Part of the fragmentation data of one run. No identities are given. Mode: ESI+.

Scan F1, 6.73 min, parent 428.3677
- 84.994 / 903
- 85.997 / 50
- 95.053 / 26
- 144.076 / 145
- 267.254 / 60
- 369.291 / 193
- 370.293 / 45
- 428.367 / 1000

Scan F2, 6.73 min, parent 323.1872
- 109.071 / 77
- 114.978 / 63
- 119.057 / 143
- 131.059 / 96
- 133.075 / 73
- 143.056 / 58
- 146.080 / 66
- 147.090 / 62
- 149.072 / 71
- 150.073 / 57
- 159.055 / 67
- 167.015 / 70
- 175.089 / 176
- 176.094 / 146
- 179.068 / 88
- 188.075 / 155
- 189.080 / 101
- 197.079 / 124
- 263.109 / 62
- 303.208 / 81
- 321.159 / 61
- 323.188 / 1000

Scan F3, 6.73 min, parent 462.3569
- 168.046 / 69
- 338.332 / 1000
- 339.335 / 214
- 340.340 / 20
- 341.168 / 183
- 342.169 / 35

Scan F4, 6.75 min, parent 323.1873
- 79.019 / 70
- 91.020 / 137
- 105.038 / 200
- 109.074 / 77
- 117.042 / 84
- 119.055 / 62
- 121.071 / 114
- 123.087 / 69
- 145.078 / 69
- 147.090 / 88
- 149.071 / 65
- 157.078 / 119
- 159.094 / 105
- 160.100 / 85
- 163.087 / 71
- 175.092 / 139
- 176.092 / 83
- 180.079 / 109
- 188.074 / 112
- 197.078 / 81
- 282.307 / 96
- 323.187 / 1000

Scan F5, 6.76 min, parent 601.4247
- 107.055 / 111
- 109.036 / 42
- 121.072 / 74
- 135.054 / 89
- 149.071 / 112
- 157.076 / 39
- 159.092 / 59
- 161.072 / 58
- 163.088 / 131
- 173.073 / 40
- 175.089 / 502
- 176.092 / 73
- 177.106 / 125
- 189.107 / 197
- 217.140 / 52
- 255.194 / 40
- 265.180 / 44
- 283.192 / 554
- 284.195 / 138
- 301.204 / 1000
- 302.208 / 206
- 601.424 / 80

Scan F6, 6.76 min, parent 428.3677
- 84.995 / 691
- 85.067 / 22
- 85.998 / 80
- 95.053 / 26
- 98.950 / 29
- 105.039 / 26
- 123.088 / 36
- 133.075 / 20
- 144.076 / 112
- 145.076 / 46
- 157.077 / 26
- 267.256 / 33
- 311.283 / 26
- 341.173 / 36
- 359.181 / 27
- 367.216 / 24
- 369.234 / 34
- 369.290 / 137
- 370.294 / 30
- 371.293 / 22
- 426.290 / 23
- 428.367 / 1000

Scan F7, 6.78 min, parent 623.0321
- 289.930 / 39
- 323.187 / 323
- 324.191 / 82
- 325.204 / 102
- 331.944 / 75
- 351.950 / 73
- 393.964 / 154
- 413.969 / 78
- 415.968 / 104
- 455.984 / 153
- 457.976 / 66
- 475.990 / 131
- 477.986 / 280
- 478.986 / 47
- 540.005 / 779
- 541.006 / 84
- 558.017 / 227
- 623.032 / 1000

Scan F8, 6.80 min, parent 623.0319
- 290.914 / 38
- 323.187 / 166
- 325.202 / 76
- 331.943 / 73
- 351.951 / 52
- 393.962 / 183
- 413.970 / 88
- 415.965 / 89
- 455.983 / 137
- 457.980 / 42
- 475.989 / 163
- 477.986 / 309
- 540.004 / 757
- 541.006 / 96
- 558.015 / 263
- 623.032 / 1000

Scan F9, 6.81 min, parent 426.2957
- 84.994 / 99
- 121.072 / 20
- 133.075 / 18
- 135.055 / 18
- 138.025 / 75
- 139.034 / 31
- 152.043 / 39
- 166.062 / 21
- 191.087 / 23
- 208.112 / 23
- 267.157 / 18
- 303.168 / 27
- 346.299 / 66
- 347.303 / 22
- 360.317 / 35
- 362.294 / 217
- 363.303 / 28
- 369.285 / 28
- 411.272 / 31
- 424.228 / 23
- 424.309 / 27
- 426.295 / 1000

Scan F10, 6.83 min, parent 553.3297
- 121.036 / 410
- 121.072 / 420
- 133.074 / 332
- 143.060 / 300
- 145.075 / 470
- 155.063 / 311
- 157.077 / 538
- 169.079 / 468
- 171.094 / 435
- 181.080 / 451
- 183.095 / 464
- 193.080 / 332
- 196.104 / 438
- 197.112 / 471
- 209.111 / 481
- 211.129 / 1000
- 221.114 / 300
- 223.130 / 451
- 225.145 / 305
- 235.132 / 321
- 237.147 / 395
- 553.329 / 639

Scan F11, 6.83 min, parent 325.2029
- 93.038 / 71
- 98.942 / 104
- 105.037 / 49
- 119.057 / 70
- 121.070 / 56
- 138.075 / 54
- 145.079 / 67
- 147.096 / 75
- 156.062 / 58
- 157.083 / 52
- 169.075 / 72
- 172.062 / 47
- 175.050 / 56
- 183.095 / 66
- 185.108 / 53
- 219.091 / 79
- 285.159 / 117
- 303.166 / 97
- 321.181 / 61
- 323.134 / 79
- 323.188 / 322
- 325.202 / 1000

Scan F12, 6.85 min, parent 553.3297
- 105.039 / 296
- 121.036 / 383
- 121.072 / 447
- 133.074 / 400
- 143.060 / 433
- 145.075 / 383
- 157.077 / 581
- 169.078 / 571
- 171.094 / 536
- 173.110 / 298
- 181.080 / 360
- 183.095 / 398
- 195.097 / 384
- 196.104 / 612
- 197.112 / 450
- 207.097 / 356
- 209.111 / 440
- 211.129 / 1000
- 223.130 / 361
- 235.132 / 366
- 237.146 / 438
- 553.329 / 714

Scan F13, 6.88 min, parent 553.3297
- 119.056 / 535
- 121.036 / 501
- 121.073 / 490
- 145.075 / 426
- 157.076 / 564
- 169.080 / 480
- 171.094 / 376
- 173.108 / 359
- 181.078 / 390
- 183.095 / 306
- 196.105 / 328
- 197.112 / 448
- 202.043 / 421
- 209.112 / 399
- 211.130 / 1000
- 221.114 / 351
- 223.127 / 310
- 235.131 / 328
- 237.147 / 395
- 263.129 / 362
- 533.276 / 346
- 553.331 / 831

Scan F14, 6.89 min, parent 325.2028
- 95.052 / 74
- 107.053 / 74
- 108.970 / 52
- 121.034 / 62
- 121.072 / 73
- 123.087 / 70
- 131.058 / 58
- 133.074 / 82
- 144.066 / 69
- 156.991 / 60
- 157.077 / 86
- 169.076 / 51
- 171.094 / 73
- 184.096 / 67
- 205.073 / 55
- 219.080 / 50
- 222.886 / 55
- 229.154 / 52
- 235.119 / 63
- 282.303 / 61
- 323.189 / 256
- 325.204 / 1000

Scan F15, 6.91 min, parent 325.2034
- 97.032 / 55
- 105.039 / 160
- 109.034 / 74
- 109.070 / 155
- 110.036 / 58
- 119.056 / 66
- 121.074 / 63
- 125.030 / 94
- 133.073 / 129
- 136.089 / 57
- 145.074 / 84
- 159.095 / 117
- 169.080 / 56
- 173.109 / 72
- 175.018 / 55
- 196.106 / 62
- 211.132 / 84
- 215.136 / 67
- 227.161 / 71
- 283.306 / 64
- 323.187 / 185
- 325.203 / 1000

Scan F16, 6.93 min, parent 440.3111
- 84.994 / 23
- 124.008 / 14
- 125.016 / 11
- 134.029 / 7
- 152.043 / 78
- 153.049 / 12
- 163.072 / 6
- 166.060 / 22
- 179.121 / 9
- 194.095 / 13
- 222.132 / 6
- 236.148 / 24
- 306.227 / 8
- 360.315 / 52
- 361.319 / 11
- 362.291 / 21
- 376.310 / 160
- 377.312 / 48
- 421.262 / 39
- 422.267 / 16
- 425.288 / 30
- 440.311 / 1000

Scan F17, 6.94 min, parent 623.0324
- 269.921 / 35
- 287.937 / 36
- 290.918 / 44
- 331.943 / 90
- 351.951 / 55
- 353.945 / 34
- 373.956 / 40
- 393.964 / 162
- 413.972 / 81
- 415.966 / 97
- 455.984 / 173
- 457.979 / 47
- 475.990 / 174
- 477.986 / 311
- 478.988 / 35
- 540.004 / 795
- 541.008 / 78
- 558.016 / 266
- 623.032 / 1000

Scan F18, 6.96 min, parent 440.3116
- 84.994 / 11
- 124.009 / 14
- 125.017 / 8
- 130.000 / 9
- 152.043 / 99
- 163.075 / 9
- 166.061 / 16
- 176.082 / 8
- 194.094 / 14
- 222.129 / 15
- 236.146 / 17
- 264.179 / 10
- 306.229 / 7
- 360.315 / 68
- 361.317 / 15
- 362.294 / 20
- 376.311 / 171
- 377.314 / 52
- 421.262 / 16
- 425.288 / 26
- 426.290 / 6
- 440.312 / 1000

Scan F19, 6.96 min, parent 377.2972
- 95.053 / 25
- 107.055 / 35
- 109.034 / 52
- 109.070 / 28
- 119.056 / 26
- 121.073 / 33
- 123.052 / 421
- 124.055 / 29
- 135.054 / 33
- 135.090 / 25
- 137.069 / 24
- 147.091 / 33
- 165.104 / 26
- 179.121 / 1000
- 180.124 / 104
- 193.138 / 37
- 261.206 / 23
- 303.217 / 37
- 321.231 / 316
- 322.234 / 64
- 359.286 / 77
- 377.297 / 669

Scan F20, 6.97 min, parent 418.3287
- 90.004 / 40
- 108.017 / 128
- 112.045 / 20
- 336.316 / 420
- 337.319 / 124
- 338.323 / 21
- 354.328 / 1000
- 355.331 / 214
- 356.334 / 31
- 399.279 / 32

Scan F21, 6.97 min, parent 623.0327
- 289.932 / 57
- 331.944 / 96
- 351.952 / 61
- 393.964 / 180
- 413.972 / 130
- 415.966 / 106
- 455.982 / 139
- 457.980 / 64
- 475.989 / 199
- 477.986 / 255
- 540.004 / 756
- 541.007 / 70
- 558.015 / 282
- 623.032 / 1000

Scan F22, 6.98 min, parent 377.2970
- 95.052 / 45
- 107.055 / 45
- 109.034 / 67
- 109.070 / 44
- 119.057 / 48
- 121.072 / 53
- 123.052 / 833
- 124.056 / 70
- 133.074 / 38
- 135.053 / 60
- 135.090 / 40
- 137.069 / 61
- 147.091 / 44
- 161.109 / 32
- 179.121 / 284
- 180.126 / 39
- 303.220 / 61
- 321.231 / 655
- 322.235 / 104
- 335.249 / 42
- 359.285 / 92
- 377.296 / 1000

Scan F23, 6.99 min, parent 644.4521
- 104.076 / 393
- 105.079 / 23
- 132.074 / 172
- 262.238 / 42
- 264.254 / 137
- 265.260 / 26
- 280.250 / 59
- 325.204 / 38
- 327.219 / 21
- 339.182 / 22
- 341.197 / 43
- 500.480 / 53
- 501.480 / 25
- 502.495 / 200
- 503.497 / 65
- 518.488 / 45
- 520.505 / 181
- 521.509 / 87
- 641.418 / 33
- 641.554 / 26
- 642.418 / 27
- 644.452 / 1000

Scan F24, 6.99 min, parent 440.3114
- 84.994 / 46
- 107.052 / 40
- 109.070 / 31
- 119.057 / 36
- 152.044 / 80
- 157.078 / 37
- 163.074 / 37
- 185.111 / 30
- 199.134 / 32
- 203.161 / 35
- 211.076 / 122
- 212.079 / 33
- 360.309 / 41
- 376.311 / 226
- 377.304 / 93
- 405.259 / 80
- 407.256 / 30
- 421.264 / 197
- 422.271 / 55
- 437.279 / 84
- 438.193 / 38
- 440.310 / 1000

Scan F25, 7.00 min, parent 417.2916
- 95.052 / 78
- 105.042 / 68
- 107.056 / 102
- 108.018 / 170
- 109.067 / 65
- 136.974 / 113
- 154.988 / 76
- 295.187 / 130
- 313.197 / 92
- 314.199 / 54
- 326.187 / 48
- 331.204 / 135
- 332.211 / 56
- 336.314 / 357
- 337.322 / 108
- 343.186 / 65
- 354.327 / 1000
- 355.182 / 58
- 355.331 / 125
- 399.278 / 376
- 400.291 / 60
- 415.248 / 74

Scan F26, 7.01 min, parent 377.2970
- 93.037 / 61
- 95.053 / 81
- 109.034 / 108
- 109.071 / 60
- 121.073 / 60
- 123.052 / 961
- 124.057 / 109
- 133.074 / 78
- 135.053 / 96
- 135.090 / 58
- 137.070 / 88
- 147.091 / 59
- 179.121 / 809
- 180.126 / 58
- 293.167 / 82
- 303.221 / 76
- 311.178 / 174
- 321.231 / 637
- 322.235 / 152
- 329.190 / 83
- 359.286 / 99
- 377.297 / 1000

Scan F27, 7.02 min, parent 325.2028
- 107.053 / 86
- 109.036 / 81
- 111.050 / 49
- 121.073 / 72
- 123.017 / 52
- 137.106 / 52
- 143.061 / 73
- 145.076 / 130
- 147.090 / 73
- 151.052 / 52
- 155.061 / 56
- 157.072 / 59
- 166.986 / 71
- 187.126 / 64
- 211.096 / 54
- 213.143 / 94
- 233.048 / 56
- 282.295 / 50
- 303.175 / 51
- 323.138 / 74
- 323.186 / 89
- 325.203 / 1000

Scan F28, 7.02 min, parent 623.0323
- 289.929 / 37
- 290.915 / 49
- 331.943 / 64
- 351.952 / 64
- 373.958 / 36
- 393.964 / 168
- 413.969 / 106
- 415.966 / 125
- 455.983 / 138
- 457.977 / 44
- 475.992 / 169
- 477.985 / 260
- 540.003 / 738
- 541.004 / 80
- 558.014 / 243
- 559.020 / 38
- 623.032 / 1000

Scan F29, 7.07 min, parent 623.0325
- 289.930 / 44
- 325.202 / 90
- 331.945 / 73
- 351.949 / 42
- 353.945 / 38
- 393.963 / 169
- 413.971 / 86
- 415.967 / 94
- 455.982 / 117
- 457.976 / 36
- 475.989 / 172
- 477.985 / 260
- 540.004 / 732
- 541.007 / 93
- 558.015 / 258
- 623.032 / 1000

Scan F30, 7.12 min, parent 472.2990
- 204.971 / 22
- 315.220 / 31
- 375.245 / 18
- 412.276 / 632
- 413.278 / 164
- 414.285 / 19
- 472.299 / 1000

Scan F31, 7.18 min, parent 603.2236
- 471.214 / 44
- 472.221 / 46
- 482.207 / 55
- 483.213 / 90
- 484.186 / 71
- 488.213 / 45
- 497.194 / 49
- 498.202 / 583
- 499.208 / 763
- 500.212 / 313
- 501.219 / 59
- 520.209 / 89
- 521.210 / 58
- 525.191 / 69
- 526.198 / 124
- 527.205 / 807
- 528.208 / 296
- 529.189 / 116
- 543.201 / 137
- 544.206 / 180
- 545.211 / 55
- 603.224 / 1000

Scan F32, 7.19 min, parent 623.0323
- 287.936 / 37
- 289.931 / 40
- 290.916 / 39
- 331.941 / 81
- 351.952 / 65
- 373.955 / 40
- 393.964 / 157
- 413.969 / 85
- 415.965 / 112
- 455.982 / 139
- 457.980 / 54
- 475.990 / 171
- 477.985 / 292
- 540.003 / 758
- 541.005 / 96
- 558.015 / 240
- 559.018 / 38
- 623.032 / 1000

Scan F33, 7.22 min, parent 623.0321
- 289.932 / 37
- 331.943 / 60
- 351.951 / 57
- 353.949 / 49
- 393.963 / 188
- 413.971 / 109
- 415.968 / 82
- 455.983 / 122
- 475.990 / 168
- 477.985 / 328
- 478.984 / 39
- 540.004 / 815
- 541.009 / 89
- 558.015 / 229
- 623.032 / 1000

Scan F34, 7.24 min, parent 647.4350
- 159.093 / 77
- 264.254 / 819
- 265.256 / 174
- 280.250 / 331
- 333.194 / 81
- 337.168 / 528
- 341.197 / 114
- 343.185 / 900
- 344.190 / 262
- 355.177 / 102
- 361.196 / 370
- 501.482 / 99
- 502.496 / 842
- 503.498 / 452
- 504.503 / 78
- 519.492 / 106
- 520.506 / 1000
- 521.509 / 309
- 522.520 / 271
- 644.436 / 88
- 645.427 / 186
- 647.444 / 113

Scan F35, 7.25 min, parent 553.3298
- 121.036 / 241
- 121.072 / 302
- 133.074 / 373
- 143.058 / 195
- 145.076 / 252
- 157.077 / 371
- 159.093 / 194
- 169.079 / 405
- 171.094 / 374
- 173.110 / 205
- 183.094 / 297
- 195.096 / 261
- 196.104 / 408
- 197.112 / 308
- 209.111 / 209
- 211.129 / 1000
- 223.130 / 232
- 225.147 / 194
- 237.145 / 244
- 263.130 / 280
- 319.194 / 436
- 553.329 / 729

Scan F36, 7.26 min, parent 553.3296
- 119.057 / 367
- 121.036 / 372
- 121.072 / 432
- 133.075 / 537
- 143.059 / 348
- 145.076 / 363
- 157.077 / 437
- 169.078 / 372
- 171.094 / 448
- 173.109 / 335
- 181.080 / 396
- 196.104 / 546
- 197.112 / 543
- 209.113 / 381
- 211.130 / 1000
- 221.115 / 276
- 223.130 / 268
- 225.146 / 283
- 237.149 / 356
- 263.129 / 293
- 319.195 / 394
- 553.330 / 670

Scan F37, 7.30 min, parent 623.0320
- 289.930 / 38
- 331.942 / 80
- 343.184 / 44
- 351.951 / 45
- 353.947 / 34
- 393.964 / 158
- 395.958 / 36
- 413.970 / 98
- 415.967 / 88
- 455.984 / 143
- 457.978 / 34
- 475.989 / 144
- 477.986 / 227
- 540.004 / 750
- 541.006 / 92
- 558.016 / 214
- 623.033 / 1000

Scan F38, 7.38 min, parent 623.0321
- 289.930 / 41
- 331.944 / 70
- 351.951 / 58
- 353.947 / 52
- 393.964 / 169
- 401.289 / 51
- 413.971 / 96
- 415.967 / 109
- 455.985 / 138
- 457.981 / 39
- 475.990 / 137
- 477.984 / 288
- 478.985 / 43
- 540.004 / 761
- 541.007 / 91
- 558.016 / 269
- 559.021 / 37
- 561.328 / 60
- 623.032 / 1000

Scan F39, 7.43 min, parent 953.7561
- 75.008 / 54
- 93.022 / 380
- 133.021 / 41
- 184.052 / 85
- 199.129 / 37
- 201.110 / 36
- 327.314 / 59
- 335.251 / 55
- 337.166 / 56
- 345.326 / 1000
- 346.330 / 265
- 347.335 / 40
- 390.023 / 58
- 423.340 / 83
- 424.322 / 118
- 425.317 / 68
- 477.234 / 48
- 499.360 / 294
- 553.257 / 459
- 554.260 / 117
- 641.418 / 35
- 951.563 / 40

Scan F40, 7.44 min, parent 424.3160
- 109.018 / 13
- 136.046 / 60
- 137.053 / 7
- 150.064 / 47
- 151.068 / 5
- 178.098 / 32
- 206.132 / 21
- 207.137 / 6
- 220.149 / 35
- 234.165 / 6
- 248.182 / 15
- 276.217 / 5
- 290.233 / 11
- 346.299 / 12
- 360.315 / 134
- 361.318 / 31
- 362.321 / 6
- 409.292 / 27
- 424.316 / 1000

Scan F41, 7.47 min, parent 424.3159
- 109.020 / 11
- 136.047 / 77
- 137.054 / 8
- 150.064 / 57
- 151.070 / 6
- 178.098 / 33
- 206.133 / 22
- 220.149 / 34
- 248.183 / 16
- 276.215 / 12
- 290.233 / 15
- 346.300 / 14
- 360.314 / 144
- 361.318 / 31
- 362.322 / 7
- 409.291 / 30
- 410.297 / 6
- 422.301 / 16
- 424.316 / 1000

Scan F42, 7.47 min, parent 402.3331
- 108.017 / 122
- 338.332 / 1000
- 339.335 / 229
- 340.338 / 30

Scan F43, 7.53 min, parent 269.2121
- 95.053 / 137
- 105.039 / 272
- 107.054 / 206
- 119.057 / 249
- 121.072 / 203
- 131.057 / 280
- 133.074 / 248
- 143.060 / 319
- 145.075 / 465
- 147.092 / 184
- 157.077 / 448
- 159.093 / 537
- 161.108 / 212
- 171.094 / 522
- 173.110 / 387
- 185.111 / 330
- 187.126 / 145
- 199.128 / 485
- 213.145 / 635
- 214.151 / 149
- 227.162 / 261
- 269.212 / 1000

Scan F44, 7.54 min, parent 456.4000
- 81.037 / 27
- 84.994 / 775
- 85.998 / 28
- 95.056 / 21
- 123.089 / 20
- 133.076 / 16
- 144.076 / 115
- 157.077 / 21
- 184.052 / 38
- 295.287 / 21
- 296.294 / 17
- 344.157 / 16
- 397.322 / 201
- 398.325 / 61
- 453.328 / 18
- 456.399 / 1000

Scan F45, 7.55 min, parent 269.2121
- 93.037 / 217
- 95.053 / 194
- 105.039 / 432
- 107.054 / 251
- 119.056 / 432
- 121.073 / 210
- 131.058 / 252
- 133.074 / 346
- 143.060 / 264
- 145.075 / 603
- 147.091 / 225
- 157.077 / 567
- 159.093 / 688
- 161.109 / 257
- 171.095 / 589
- 173.110 / 355
- 185.111 / 347
- 187.127 / 221
- 199.128 / 519
- 213.145 / 662
- 227.162 / 234
- 269.212 / 1000

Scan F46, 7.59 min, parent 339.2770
- 105.039 / 180
- 121.074 / 216
- 130.973 / 301
- 131.057 / 297
- 133.075 / 204
- 135.055 / 218
- 147.090 / 182
- 149.073 / 182
- 155.064 / 209
- 163.954 / 171
- 166.997 / 238
- 172.077 / 209
- 205.126 / 231
- 209.059 / 209
- 238.104 / 184
- 281.203 / 231
- 317.225 / 258
- 318.221 / 171
- 336.770 / 187
- 337.109 / 193
- 337.169 / 270
- 339.277 / 1000

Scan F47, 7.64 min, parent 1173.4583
- 587.229 / 1000
- 588.232 / 379
- 589.240 / 182
- 590.247 / 56

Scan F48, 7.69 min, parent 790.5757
- 85.067 / 31
- 86.062 / 72
- 146.957 / 318
- 164.968 / 22
- 184.052 / 101
- 585.523 / 157
- 586.526 / 68
- 607.506 / 325
- 608.510 / 133
- 609.515 / 32
- 731.502 / 1000
- 732.505 / 502
- 733.508 / 115
- 790.576 / 647

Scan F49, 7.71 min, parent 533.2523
- 471.252 / 34
- 486.203 / 30
- 487.243 / 46
- 489.259 / 22
- 500.217 / 91
- 501.220 / 50
- 505.258 / 91
- 506.259 / 38
- 515.241 / 1000
- 516.244 / 387
- 517.247 / 81
- 518.232 / 32
- 533.252 / 962

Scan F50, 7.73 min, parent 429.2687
- 97.068 / 35
- 111.052 / 39
- 117.038 / 30
- 121.072 / 34
- 133.072 / 37
- 134.070 / 49
- 135.053 / 31
- 145.077 / 36
- 149.069 / 30
- 157.110 / 31
- 165.072 / 73
- 173.111 / 66
- 184.054 / 54
- 197.112 / 34
- 226.932 / 31
- 275.183 / 33
- 398.238 / 28
- 427.233 / 53
- 427.294 / 51
- 427.340 / 63
- 429.268 / 1000

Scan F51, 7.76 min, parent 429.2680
- 81.036 / 48
- 105.039 / 77
- 107.056 / 59
- 121.034 / 51
- 131.058 / 48
- 145.075 / 85
- 147.093 / 122
- 157.079 / 154
- 159.093 / 106
- 177.077 / 48
- 184.053 / 95
- 197.113 / 70
- 213.104 / 47
- 249.129 / 51
- 253.181 / 74
- 318.160 / 56
- 409.338 / 47
- 427.203 / 56
- 427.258 / 92
- 427.306 / 85
- 427.342 / 120
- 429.270 / 1000

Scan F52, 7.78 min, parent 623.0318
- 289.928 / 38
- 329.945 / 39
- 331.943 / 66
- 351.953 / 52
- 353.946 / 36
- 373.958 / 37
- 393.963 / 180
- 395.957 / 37
- 413.973 / 116
- 415.963 / 104
- 455.981 / 141
- 457.979 / 42
- 475.990 / 179
- 477.986 / 263
- 540.005 / 769
- 541.006 / 96
- 558.016 / 255
- 559.016 / 34
- 623.032 / 1000

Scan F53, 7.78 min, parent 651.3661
- 107.054 / 35
- 131.057 / 30
- 171.094 / 32
- 189.107 / 38
- 309.264 / 55
- 315.186 / 31
- 337.167 / 1000
- 338.171 / 233
- 339.181 / 128
- 355.178 / 193
- 357.194 / 39
- 367.180 / 49
- 451.252 / 45
- 522.521 / 106
- 523.524 / 415
- 524.529 / 74
- 635.429 / 33
- 648.394 / 55
- 648.518 / 30
- 649.407 / 85
- 649.470 / 30
- 651.366 / 43

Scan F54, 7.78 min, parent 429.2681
- 93.034 / 57
- 95.053 / 66
- 123.014 / 57
- 131.058 / 53
- 145.075 / 79
- 159.093 / 45
- 161.109 / 61
- 165.069 / 42
- 171.094 / 48
- 173.119 / 43
- 183.058 / 43
- 184.054 / 61
- 187.092 / 42
- 213.144 / 48
- 266.269 / 60
- 318.160 / 119
- 319.162 / 47
- 411.307 / 47
- 427.253 / 63
- 427.297 / 87
- 427.334 / 266
- 429.268 / 1000

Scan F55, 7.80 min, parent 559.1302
- 109.035 / 10
- 121.072 / 13
- 147.089 / 12
- 157.073 / 10
- 184.051 / 11
- 223.043 / 16
- 227.026 / 20
- 285.002 / 15
- 286.996 / 16
- 301.049 / 32
- 311.136 / 11
- 339.181 / 13
- 356.062 / 16
- 357.060 / 29
- 358.062 / 16
- 373.090 / 10
- 457.290 / 35
- 517.364 / 10
- 556.352 / 29
- 556.423 / 11
- 557.360 / 21
- 559.130 / 1000

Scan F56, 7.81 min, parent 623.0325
- 269.923 / 35
- 289.931 / 61
- 290.913 / 36
- 331.943 / 103
- 351.950 / 60
- 393.963 / 175
- 413.971 / 96
- 415.967 / 87
- 455.984 / 138
- 475.991 / 174
- 477.985 / 309
- 478.991 / 35
- 540.004 / 787
- 541.008 / 99
- 558.015 / 253
- 559.017 / 36
- 623.032 / 1000

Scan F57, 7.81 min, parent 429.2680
- 84.994 / 60
- 119.055 / 102
- 121.075 / 85
- 131.056 / 98
- 133.073 / 65
- 135.053 / 79
- 157.077 / 138
- 159.092 / 72
- 163.126 / 67
- 184.051 / 112
- 185.115 / 98
- 194.076 / 55
- 199.129 / 58
- 201.111 / 57
- 311.284 / 67
- 341.173 / 60
- 371.215 / 119
- 387.173 / 57
- 427.239 / 86
- 427.330 / 145
- 427.434 / 73
- 429.268 / 1000

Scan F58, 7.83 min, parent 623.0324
- 289.931 / 40
- 331.942 / 92
- 351.953 / 59
- 353.946 / 54
- 393.962 / 159
- 413.969 / 98
- 415.966 / 87
- 455.982 / 145
- 457.980 / 42
- 475.989 / 170
- 477.986 / 255
- 478.984 / 43
- 540.004 / 763
- 541.005 / 86
- 558.014 / 205
- 623.032 / 1000

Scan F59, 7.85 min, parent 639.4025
- 84.994 / 65
- 177.141 / 23
- 297.194 / 75
- 323.186 / 51
- 324.192 / 122
- 325.203 / 1000
- 326.207 / 221
- 327.210 / 31
- 337.168 / 54
- 338.175 / 344
- 339.182 / 214
- 340.188 / 46
- 341.197 / 37
- 355.178 / 23
- 500.478 / 37
- 518.487 / 37
- 637.388 / 43
- 639.402 / 448

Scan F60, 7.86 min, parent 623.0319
- 289.928 / 46
- 331.944 / 82
- 351.951 / 61
- 353.945 / 42
- 355.179 / 64
- 393.964 / 163
- 413.971 / 109
- 415.967 / 105
- 455.980 / 133
- 457.978 / 46
- 475.989 / 129
- 477.986 / 267
- 478.985 / 43
- 540.004 / 767
- 541.007 / 79
- 558.015 / 255
- 559.014 / 36
- 621.392 / 37
- 623.032 / 1000

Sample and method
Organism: Sarcophyton glaucum
Mass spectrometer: maXis
Study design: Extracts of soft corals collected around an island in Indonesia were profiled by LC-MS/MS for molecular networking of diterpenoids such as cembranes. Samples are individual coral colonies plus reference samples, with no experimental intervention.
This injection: extract: dichloromethane-methanol (1:1); material: soft coral, dried; setting: marine, 5-30 m depth; method: C18 reverse phase, ESI positive, maXis
Study: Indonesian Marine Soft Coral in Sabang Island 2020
